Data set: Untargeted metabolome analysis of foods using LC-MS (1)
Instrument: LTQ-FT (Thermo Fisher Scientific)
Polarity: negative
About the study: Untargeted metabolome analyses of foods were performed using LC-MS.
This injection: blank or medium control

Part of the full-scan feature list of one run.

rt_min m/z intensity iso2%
0.26 613.824 1.3e3 -
0.26 613.837 9.1e2 -
0.30 690.514 7.9e2 -
0.51 613.806 1.5e3 -
0.51 552.426 1.0e3 -
0.63 394.586 5.7e2 -
0.68 613.840 1.3e3 -
0.68 789.220 1.1e3 -
0.68 424.964 5.5e2 -
0.72 460.370 5.3e2 -
0.89 424.950 7.3e2 -
0.94 789.179 1.1e3 -
0.94 552.431 9.9e2 -
0.94 394.595 8.0e2 -
0.94 502.210 5.9e2 -
1.02 424.936 7.8e2 -
1.02 394.586 6.7e2 -
1.06 613.789 5.8e2 -
1.22 690.521 1.7e3 -
1.22 552.420 1.0e3 -
1.22 424.941 8.7e2 -
1.22 920.688 6.8e2 -
1.22 502.200 6.4e2 -
1.22 1104.821 6.2e2 -
1.22 460.351 6.1e2 -
1.34 613.834 1.4e3 -
1.34 552.452 9.0e2 -
1.34 394.612 6.8e2 -
1.38 690.563 1.3e3 -
1.38 613.840 1.0e3 -
1.38 789.215 8.3e2 -
1.42 460.372 5.3e2 -
1.51 552.429 1.0e3 -
1.51 424.946 8.4e2 -
1.55 920.725 6.3e2 -
1.60 613.842 7.9e2 -
1.64 394.599 8.7e2 -
1.68 613.821 1.5e3 -
1.68 789.198 1.2e3 -
1.68 552.443 9.2e2 -
1.68 424.960 7.8e2 -
1.73 690.548 1.6e3 -
1.73 1104.862 6.3e2 -
1.85 552.429 1.0e3 -
1.85 394.593 9.0e2 -
1.85 424.946 8.5e2 -
1.85 920.706 7.0e2 -
1.85 502.206 6.0e2 -
1.89 789.181 1.2e3 -
1.89 460.367 6.5e2 -
1.89 502.217 6.0e2 -
1.93 552.437 1.1e3 -
1.93 424.955 8.6e2 -
1.93 1381.055 8.0e2 -
2.01 613.797 9.6e2 -
2.06 613.813 1.5e3 -
2.06 690.537 1.5e3 -
2.06 424.950 7.4e2 -
2.06 460.360 5.7e2 -
2.15 690.567 1.4e3 -
2.18 789.194 1.1e3 -
2.18 394.603 8.8e2 -
2.27 394.584 7.7e2 -
2.27 502.196 5.8e2 -
2.31 690.522 1.5e3 -
2.31 613.800 1.5e3 -
2.31 424.941 7.2e2 -
2.35 552.422 9.2e2 -
2.35 460.354 5.6e2 -
2.35 1104.822 5.4e2 -
2.35 502.208 5.4e2 -
2.40 690.490 1.2e3 -
2.48 613.787 1.3e3 -
2.48 690.506 1.2e3 -
2.48 789.143 9.4e2 -
2.48 552.408 7.5e2 -
2.48 394.576 7.5e2 -
2.53 552.448 1.0e3 -
2.57 424.961 7.5e2 -
2.65 394.593 6.0e2 -
2.78 690.524 1.5e3 -
2.78 424.944 6.5e2 -
2.82 789.153 8.8e2 -
2.82 394.585 6.4e2 -
2.91 394.605 9.5e2 -
2.95 613.819 1.7e3 -
2.95 552.439 1.1e3 -
2.95 424.954 9.9e2 -
2.95 920.723 6.5e2 -
2.99 789.187 1.1e3 -
2.99 394.599 8.9e2 -
2.99 460.364 6.5e2 -
2.99 1104.854 5.7e2 -
3.16 613.804 1.5e3 -
3.16 789.171 1.1e3 -
3.16 424.948 8.9e2 -
3.21 1381.056 8.5e2 -
3.29 394.604 9.0e2 -
3.29 460.368 6.2e2 -
3.42 789.213 8.8e2 -
3.42 552.455 6.8e2 -
3.59 690.551 1.6e3 -
3.59 613.825 1.4e3 -
3.63 789.198 1.1e3 -
3.63 424.959 8.6e2 -
3.67 613.815 1.6e3 -
3.67 502.221 5.7e2 -
3.72 394.606 8.4e2 -
3.76 789.187 1.1e3 -
3.76 1381.064 7.7e2 -
3.80 789.215 1.0e3 -
3.80 552.455 7.8e2 -
3.80 424.969 5.6e2 -
3.84 1104.863 6.1e2 -
3.96 690.523 1.7e3 -
3.96 613.804 1.6e3 -
3.96 552.426 9.7e2 -
3.96 394.593 8.5e2 -
3.96 424.944 8.4e2 -
4.01 613.794 8.5e2 -
4.05 519.966 7.2e2 -
4.09 690.535 1.4e3 -
4.09 424.949 6.0e2 -
4.18 460.373 6.2e2 -
4.22 516.976 1.0e3 -
4.26 690.562 1.5e3 -
4.30 613.831 1.5e3 -
4.34 424.965 7.5e2 -
4.38 613.822 1.6e3 -
4.38 502.220 6.0e2 -
4.42 613.853 1.4e3 -
4.42 552.470 8.5e2 -
4.42 424.979 5.9e2 -
4.47 613.847 1.6e3 -
4.47 424.971 8.1e2 -
4.47 502.242 5.5e2 -
4.50 920.727 6.3e2 -
4.54 424.959 9.1e2 -
4.54 1381.071 7.8e2 -
4.58 613.814 1.1e3 -
4.58 789.181 8.5e2 -
4.67 613.855 1.3e3 -
4.71 789.225 1.1e3 -
4.71 552.463 7.0e2 -
4.71 394.619 6.8e2 -
4.71 424.973 5.7e2 -
4.84 613.821 1.4e3 -
4.84 613.802 8.2e2 -
4.84 552.437 8.0e2 -
4.84 424.953 6.8e2 -
4.96 552.446 1.0e3 -
4.96 502.225 6.7e2 -
4.96 1104.870 6.0e2 -
5.00 613.827 1.6e3 -
5.00 394.604 8.7e2 -
5.00 460.372 6.6e2 -
5.07 469.778 1.2e3 -
5.07 394.608 7.7e2 -
5.25 613.834 1.6e3 -
5.25 690.559 1.6e3 -
5.25 424.964 8.0e2 -
5.25 460.377 7.3e2 -
5.43 424.941 7.9e2 -
5.47 690.529 1.7e3 -
5.47 613.804 1.6e3 -
5.47 552.429 1.1e3 -
5.47 424.946 8.4e2 -
5.47 1381.013 7.7e2 -
5.47 502.210 6.5e2 -
5.47 920.695 6.4e2 -
5.52 789.174 1.2e3 -
5.52 394.593 8.0e2 -
5.52 460.359 6.1e2 -
5.56 690.570 1.6e3 -
5.56 613.838 1.5e3 -
5.56 789.217 1.1e3 -
5.56 1182.973 6.6e2 -
5.69 552.416 9.5e2 -
5.80 789.213 9.2e2 -
5.86 424.962 8.4e2 -
5.86 1104.867 6.0e2 -
5.96 789.200 1.1e3 -
6.00 1348.931 5.8e2 -
6.05 1104.845 5.8e2 -
6.09 690.505 1.3e3 -
6.09 613.785 1.2e3 -
6.13 789.185 1.1e3 -
6.13 424.951 8.2e2 -
6.13 394.597 7.0e2 -
6.22 690.531 1.6e3 -
6.22 613.808 1.5e3 -
6.22 424.945 8.1e2 -
6.22 394.592 7.8e2 -
6.22 502.204 5.6e2 -
6.34 613.832 1.2e3 -
6.34 460.375 5.3e2 -
6.41 613.819 1.3e3 -
6.49 1381.005 8.2e2 -
6.49 920.684 7.5e2 -
6.49 460.352 6.8e2 -
6.49 1104.816 5.9e2 -
6.58 789.162 1.1e3 -
6.62 690.519 1.6e3 -
6.62 613.797 1.6e3 -
6.62 552.418 1.1e3 -
6.62 424.938 9.1e2 -
6.67 394.584 8.7e2 -
6.67 502.197 6.6e2 -
6.76 552.392 8.0e2 -
6.82 690.505 1.5e3 -
6.82 460.339 6.0e2 -
6.92 690.532 1.6e3 -
6.92 789.178 1.2e3 -
7.05 394.573 8.7e2 -
7.05 502.182 5.7e2 -
7.09 552.401 9.3e2 -
7.09 460.338 6.2e2 -
7.13 690.497 1.5e3 -
7.13 394.578 7.9e2 -
7.13 424.930 7.7e2 -
7.13 502.188 6.0e2 -
7.19 552.417 8.8e2 -
7.28 1348.933 6.2e2 -
7.28 920.688 5.8e2 -
7.34 552.425 9.7e2 -
7.34 424.943 7.6e2 -
7.39 394.589 7.2e2 -
7.39 460.352 6.6e2 -
7.47 690.504 1.3e3 -
7.47 552.409 9.1e2 -
7.47 502.192 5.1e2 -
7.51 613.789 1.3e3 -
7.51 789.151 1.1e3 -
7.51 394.582 7.4e2 -
7.56 1380.993 8.0e2 -
7.61 690.520 1.6e3 -
7.61 613.797 1.5e3 -
7.61 394.591 8.6e2 -
7.68 613.785 1.4e3 -
7.68 1104.793 5.6e2 -
7.73 690.508 1.4e3 -
7.73 424.935 7.3e2 -
7.73 920.664 5.5e2 -
7.73 460.346 5.3e2 -
7.96 394.597 7.5e2 -
8.15 552.443 1.2e3 -
8.15 394.605 8.9e2 -
8.15 460.369 6.2e2 -
8.15 920.725 6.1e2 -
8.15 502.221 5.6e2 -
8.24 552.428 9.1e2 -
8.24 394.600 6.2e2 -
8.32 613.840 9.9e2 -
8.32 394.610 7.2e2 -
8.32 424.966 7.2e2 -
8.32 1381.074 6.5e2 -
8.32 789.216 5.6e2 -
8.36 1381.031 8.0e2 -
8.40 613.829 1.4e3 -
8.40 552.447 8.8e2 -
8.40 920.733 6.2e2 -
8.44 479.853 5.5e2 -
8.52 690.535 1.6e3 -
8.52 613.811 1.6e3 -
8.52 789.184 1.2e3 -
8.57 789.169 1.1e3 -
8.57 460.356 6.4e2 -
8.61 690.557 1.0e3 -
8.66 394.599 9.4e2 -
8.66 424.951 8.7e2 -
8.66 920.716 6.8e2 -
8.66 1104.850 5.7e2 -
8.71 502.215 6.7e2 -
8.77 613.819 1.6e3 -
8.77 690.544 1.6e3 -
8.77 789.193 1.2e3 -
8.77 482.103 5.8e2 -
8.82 424.958 7.6e2 -
8.82 502.220 5.6e2 -
8.82 460.369 5.4e2 -
8.86 613.841 9.9e2 -
8.91 1348.934 5.5e2 -
8.94 920.690 6.2e2 -
9.03 394.583 6.4e2 -
9.18 552.430 9.7e2 -
9.27 613.802 1.4e3 -
9.27 690.525 1.3e3 -
9.27 552.424 9.3e2 -
9.27 424.945 7.5e2 -
9.31 1104.821 5.7e2 -
9.31 502.205 5.1e2 -
9.37 394.588 6.5e2 -
9.37 460.357 5.9e2 -
9.37 613.782 5.5e2 -
9.47 613.792 1.5e3 -
9.47 789.151 1.1e3 -
9.47 552.414 9.9e2 -
9.47 424.938 8.8e2 -
9.47 394.582 7.3e2 -
9.47 502.202 5.9e2 -
9.51 336.858 1.5e3 -
9.51 482.788 9.4e2 -
9.51 190.928 9.2e2 -
9.51 340.835 8.0e2 -
9.51 307.855 6.3e2 -
9.57 190.929 5.3e2 -
9.69 552.398 1.1e3 -
9.69 394.573 8.0e2 -
9.69 424.924 7.8e2 -
9.69 690.483 7.1e2 -
9.81 920.672 6.2e2 -
9.84 690.508 1.6e3 -
9.89 613.794 8.7e2 -
9.93 424.931 7.2e2 -
10.01 394.581 8.8e2 -
10.01 460.346 6.7e2 -
10.15 613.772 1.5e3 -
10.15 552.397 9.8e2 -
10.15 394.577 8.4e2 -
10.37 394.579 5.7e2 -
10.41 552.407 9.5e2 -
10.47 248.960 1.4e3 -
10.47 462.876 8.4e2 -
10.47 598.849 8.2e2 -
10.47 326.902 7.9e2 -
10.47 530.863 7.8e2 -
10.54 394.889 8.7e2 -
10.54 424.919 6.5e2 -
10.54 258.915 5.6e2 -
10.54 190.928 5.6e2 -
10.60 613.817 5.8e2 -
10.60 394.594 5.3e2 -
10.60 502.206 5.2e2 -
10.66 690.520 1.3e3 -
10.66 613.797 1.1e3 -
10.66 1380.987 7.9e2 -
10.66 394.590 6.7e2 -
10.66 424.946 6.6e2 -
10.66 1348.930 5.6e2 -
10.84 690.492 1.6e3 -
10.84 613.770 1.6e3 -
10.84 552.394 1.1e3 -
10.84 394.569 8.4e2 -
10.84 424.923 8.2e2 -
10.84 460.332 6.4e2 -
10.84 1104.777 5.9e2 -
10.84 502.179 5.7e2 -
10.87 789.131 1.2e3 -
10.87 1380.947 7.8e2 -
10.87 502.183 6.4e2 -
11.01 1348.935 6.4e2 -
11.05 690.505 1.8e3 -
11.05 613.786 1.6e3 -
11.05 789.148 1.2e3 -
11.05 394.580 1.0e3 -
11.05 424.932 9.4e2 -
11.05 1380.981 8.0e2 -
11.05 502.191 6.3e2 -
11.05 920.666 6.1e2 -
11.05 1104.796 6.0e2 -
11.18 552.416 1.1e3 -
11.22 424.938 7.0e2 -
11.30 552.426 8.0e2 -
11.30 1381.013 7.6e2 -
11.34 613.815 1.1e3 -
11.34 690.540 1.0e3 -
11.34 552.432 6.4e2 -
11.34 1104.824 5.7e2 -
11.38 920.696 5.4e2 -
11.38 394.595 5.3e2 -
11.42 394.581 7.5e2 -
11.46 690.513 1.5e3 -
11.46 552.411 1.0e3 -
11.46 460.346 6.8e2 -
11.46 502.193 6.3e2 -
11.50 394.584 8.1e2 -
11.50 920.676 5.7e2 -
11.59 690.481 1.4e3 -
11.59 613.772 5.2e2 -
11.63 502.205 5.2e2 -
11.72 690.543 1.5e3 -
11.72 613.817 1.4e3 -
11.77 789.191 1.2e3 -
11.77 613.827 1.0e3 -
11.77 424.955 7.7e2 -
11.93 613.797 1.6e3 -
11.93 690.516 1.4e3 -
11.93 387.114 1.4e3 -
11.93 341.108 1.1e3 -
11.99 394.583 7.6e2 -
11.99 552.410 7.6e2 -
12.08 690.529 1.6e3 -
12.08 190.928 9.4e2 -
12.08 190.929 8.7e2 -
12.08 424.942 8.5e2 -
12.08 307.855 6.7e2 -
12.08 1104.829 6.1e2 -
12.08 352.853 5.8e2 -
12.14 613.807 1.6e3 -
12.14 552.429 1.1e3 -
